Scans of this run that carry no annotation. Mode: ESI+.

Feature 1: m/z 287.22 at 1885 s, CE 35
175.20[24]
188.88[18]
198.83[15]
223.15[41]
225.06[75]
227.40[57]
241.39[18]
246.18[12]
259.77[16]
261.81[10]
266.82[35]
269.07[100]
272.05[80]

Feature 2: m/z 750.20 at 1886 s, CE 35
415.50[35]
621.28[100]
684.06[27]
732.03[15]
732.77[22]
750.43[25]

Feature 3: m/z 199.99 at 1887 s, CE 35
158.86[100]
181.91[3]

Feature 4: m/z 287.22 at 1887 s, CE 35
172.17[78]
199.01[16]
225.04[100]
245.34[60]
259.16[21]
269.04[30]
270.14[41]

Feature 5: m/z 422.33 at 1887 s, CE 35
261.00[3]
295.28[4]
321.10[14]
377.91[4]
380.71[11]
391.05[100]
395.04[14]
405.07[12]

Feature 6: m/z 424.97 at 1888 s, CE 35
224.51[50]
301.15[69]
321.72[43]
326.76[79]
363.11[57]
367.79[100]
393.41[88]
395.03[57]
407.21[85]

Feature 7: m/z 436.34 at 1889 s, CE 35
306.05[3]
391.09[100]
394.95[3]

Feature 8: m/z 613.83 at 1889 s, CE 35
210.88[8]
533.21[37]
547.28[100]
570.14[53]
576.44[51]
600.31[63]
602.32[77]

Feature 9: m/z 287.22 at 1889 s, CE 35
161.00[17]
162.68[14]
174.84[38]
187.09[14]
189.17[10]
190.43[13]
199.04[8]
210.88[10]
223.04[35]
224.96[55]
227.34[16]
229.06[12]
231.14[12]
246.04[53]
254.28[14]
256.28[13]
264.05[43]
264.70[22]
266.26[34]
269.00[100]
270.13[12]
273.87[14]

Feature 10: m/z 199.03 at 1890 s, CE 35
73.80[34]
78.96[27]
80.72[13]
82.84[10]
83.87[7]
84.87[14]
88.78[16]
94.58[12]
97.01[39]
101.10[7]
107.89[11]
122.07[13]
129.14[17]
139.06[18]
157.02[11]
157.84[100]
163.29[8]
170.05[6]
171.23[6]
178.35[24]
180.14[10]
180.93[67]

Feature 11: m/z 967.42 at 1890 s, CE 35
895.74[40]
920.73[100]
924.28[12]

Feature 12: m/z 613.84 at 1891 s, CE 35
521.88[100]
555.86[30]
565.76[94]

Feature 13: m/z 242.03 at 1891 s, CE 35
170.06[3]
178.26[2]
185.97[2]
200.94[100]
205.14[7]
207.21[2]
210.28[5]
214.05[2]
223.22[11]
223.93[15]
225.19[19]

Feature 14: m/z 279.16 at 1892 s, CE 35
149.16[10]
166.88[25]
183.45[3]
204.78[100]
221.23[2]
237.75[7]
255.81[4]
261.09[5]

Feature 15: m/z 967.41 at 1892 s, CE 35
328.29[12]
830.84[17]
895.30[13]
931.45[100]
934.39[12]
936.70[13]

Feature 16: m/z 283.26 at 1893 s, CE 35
95.19[8]
108.97[3]
120.67[3]
133.86[3]
134.93[16]
151.17[2]
157.01[3]
163.16[7]
165.34[8]
167.04[13]
176.99[3]
183.15[3]
187.36[2]
191.12[6]
240.92[9]
241.92[23]
247.25[54]
259.46[4]
265.17[100]

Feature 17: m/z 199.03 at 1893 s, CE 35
80.69[17]
82.08[3]
82.97[11]
83.82[17]
85.91[3]
97.03[4]
99.95[8]
107.11[6]
111.15[28]
114.14[6]
121.18[19]
125.08[14]
135.10[18]
136.17[5]
138.91[4]
142.28[8]
156.23[8]
157.39[14]
158.05[100]
161.22[4]
163.13[15]
181.22[52]

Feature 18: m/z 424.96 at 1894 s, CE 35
192.23[21]
257.42[48]
380.17[56]
383.21[14]
393.17[27]
407.17[86]
412.98[100]
415.36[26]

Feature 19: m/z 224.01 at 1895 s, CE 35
152.11[3]
168.04[3]
177.90[10]
179.06[4]
179.92[2]
182.91[100]
200.98[8]
204.13[2]
206.07[6]
207.12[58]
208.02[2]

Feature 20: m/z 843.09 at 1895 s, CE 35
397.18[100]
824.81[57]

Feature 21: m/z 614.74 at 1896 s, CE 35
263.40[84]
499.07[22]
558.33[15]
569.81[64]
573.29[100]
596.73[29]

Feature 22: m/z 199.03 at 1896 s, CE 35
69.03[27]
70.92[9]
80.95[21]
82.83[24]
85.91[14]
93.25[26]
96.92[48]
98.12[16]
99.10[9]
99.96[29]
106.95[19]
109.24[17]
111.10[42]
113.98[21]
120.94[12]
128.17[50]
135.20[20]
152.86[17]
156.29[35]
157.85[86]
163.02[12]
181.12[100]

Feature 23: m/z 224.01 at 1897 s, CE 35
178.18[3]
179.92[3]
182.98[100]
192.81[6]
200.71[6]
207.11[63]
207.94[6]

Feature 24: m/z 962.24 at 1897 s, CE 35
529.13[60]
847.91[100]
897.96[77]
944.12[77]
944.76[100]

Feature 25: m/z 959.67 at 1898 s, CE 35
336.62[27]
536.50[100]
631.23[68]
707.79[27]
722.37[42]
826.61[56]
880.13[48]
941.91[18]
950.37[33]

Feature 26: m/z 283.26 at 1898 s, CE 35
109.00[5]
121.09[2]
123.07[6]
128.79[4]
134.89[3]
143.24[2]
149.23[6]
153.05[5]
155.06[2]
163.14[9]
177.04[4]
182.96[3]
185.13[5]
225.10[2]
241.19[4]
241.80[19]
247.10[30]
265.24[100]
266.06[5]

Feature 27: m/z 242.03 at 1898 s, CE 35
104.91[36]
112.54[19]
126.95[13]
200.90[100]
214.16[18]
224.07[93]

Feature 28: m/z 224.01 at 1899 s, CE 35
175.06[7]
180.12[4]
182.32[36]
182.99[100]
188.18[11]
193.13[3]
201.03[14]
203.27[5]
206.48[18]
207.12[84]

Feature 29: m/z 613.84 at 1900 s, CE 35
200.93[44]
322.95[77]
507.05[43]
564.44[77]
568.06[100]
585.39[33]
590.43[16]
596.06[66]

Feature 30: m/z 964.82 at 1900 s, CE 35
591.92[28]
861.23[100]
900.65[52]
946.32[37]

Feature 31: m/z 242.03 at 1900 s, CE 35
164.96[13]
201.03[100]
210.30[3]
213.83[9]
219.12[3]

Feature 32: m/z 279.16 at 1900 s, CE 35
113.14[3]
149.02[3]
166.82[18]
181.38[2]
204.73[100]
214.67[5]
221.28[3]
261.18[9]

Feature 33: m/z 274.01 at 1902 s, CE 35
127.88[14]
136.60[13]
163.04[40]
164.32[22]
177.22[18]
179.44[13]
204.44[9]
214.30[19]
214.99[17]
217.31[100]
227.83[32]
233.01[100]
246.14[49]
247.66[10]
250.97[11]
254.09[17]
255.29[16]
256.18[44]

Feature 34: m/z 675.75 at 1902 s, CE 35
547.25[100]
600.12[51]
657.96[94]

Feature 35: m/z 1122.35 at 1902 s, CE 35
512.20[16]
554.91[23]
584.05[9]
878.15[25]
890.13[12]
891.42[13]
990.17[100]
1122.14[9]

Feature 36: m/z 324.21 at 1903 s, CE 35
212.10[3]
268.25[100]

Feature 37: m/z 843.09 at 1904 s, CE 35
303.21[23]
783.53[34]
793.81[100]
798.71[21]
825.60[34]

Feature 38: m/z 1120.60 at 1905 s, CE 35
305.68[84]
341.94[81]
387.54[23]
844.10[21]
903.90[100]
990.31[27]

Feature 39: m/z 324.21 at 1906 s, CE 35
268.16[100]

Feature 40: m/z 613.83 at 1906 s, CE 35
274.29[73]
586.34[100]

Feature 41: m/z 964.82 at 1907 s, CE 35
270.68[36]
628.97[100]
949.44[60]

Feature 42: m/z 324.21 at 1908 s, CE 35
212.14[2]
268.15[100]

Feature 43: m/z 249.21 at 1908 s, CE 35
100.62[3]
114.79[24]
116.93[13]
132.92[6]
160.99[3]
172.91[100]
174.77[18]
193.15[4]
203.09[4]
221.00[5]
230.93[18]

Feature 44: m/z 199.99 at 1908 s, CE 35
82.56[4]
87.83[2]
96.22[4]
158.88[100]
177.10[6]
182.11[4]

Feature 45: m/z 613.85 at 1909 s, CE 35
266.97[50]
442.37[21]
565.73[21]
568.56[100]
596.02[17]

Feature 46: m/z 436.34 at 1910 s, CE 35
237.20[2]
390.03[6]
391.14[100]
422.28[2]

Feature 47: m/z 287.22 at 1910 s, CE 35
91.01[7]
109.84[5]
124.97[53]
133.19[15]
149.25[13]
183.05[8]
187.49[19]
199.12[100]
222.97[39]
225.04[66]
227.10[12]
228.86[23]
242.24[11]
246.10[10]
255.56[12]
259.26[6]
269.20[69]
270.55[44]
275.13[24]
278.40[32]

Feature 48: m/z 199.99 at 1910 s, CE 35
94.99[2]
115.05[4]
158.84[100]
167.28[4]
177.30[3]
181.94[4]

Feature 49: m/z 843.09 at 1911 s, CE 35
752.80[34]
824.90[100]

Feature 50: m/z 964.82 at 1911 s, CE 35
364.60[100]
850.66[25]
918.58[35]
921.73[40]

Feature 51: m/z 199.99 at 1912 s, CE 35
68.56[3]
80.93[4]
129.11[7]
129.77[3]
154.25[4]
158.94[100]
171.21[7]
171.87[3]

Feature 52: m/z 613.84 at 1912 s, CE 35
164.60[100]
367.93[33]
568.34[70]

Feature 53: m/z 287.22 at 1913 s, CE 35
81.38[7]
179.18[6]
183.05[9]
191.38[28]
197.96[5]
198.89[16]
222.92[26]
224.94[13]
226.30[22]
227.90[13]
241.16[17]
245.81[11]
246.91[11]
250.81[5]
254.13[26]
259.37[11]
263.97[4]
266.57[6]
269.19[100]
270.34[16]

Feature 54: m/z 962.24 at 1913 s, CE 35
686.71[100]

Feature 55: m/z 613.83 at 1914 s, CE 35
202.35[24]
282.49[15]
322.33[11]
346.89[4]
351.42[13]
395.54[10]
457.42[6]
532.00[13]
577.96[20]
592.55[100]
596.04[10]
598.97[27]
599.73[22]

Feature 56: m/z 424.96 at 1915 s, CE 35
338.37[20]
365.37[9]
378.06[21]
383.83[14]
406.57[100]
409.35[29]

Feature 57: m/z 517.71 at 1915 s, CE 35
220.63[20]
331.34[32]
458.25[67]
477.20[20]
499.03[100]

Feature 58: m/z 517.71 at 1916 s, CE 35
272.77[15]
283.57[23]
477.08[44]
492.89[47]
494.41[83]
499.23[50]
500.64[63]
502.78[100]

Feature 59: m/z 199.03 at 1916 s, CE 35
68.89[20]
81.07[30]
82.95[82]
84.00[27]
85.05[18]
92.98[19]
94.89[47]
97.01[100]
99.14[29]
99.87[17]
107.03[60]
110.94[59]
114.05[42]
114.99[15]
121.00[58]
124.90[19]
128.15[22]
154.92[33]
157.47[25]
158.07[95]
163.15[23]
181.09[79]

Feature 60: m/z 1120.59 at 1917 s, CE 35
1084.86[100]

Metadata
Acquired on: LTQ-FT (Thermo Fisher Scientific)
Run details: blank or medium control
Study: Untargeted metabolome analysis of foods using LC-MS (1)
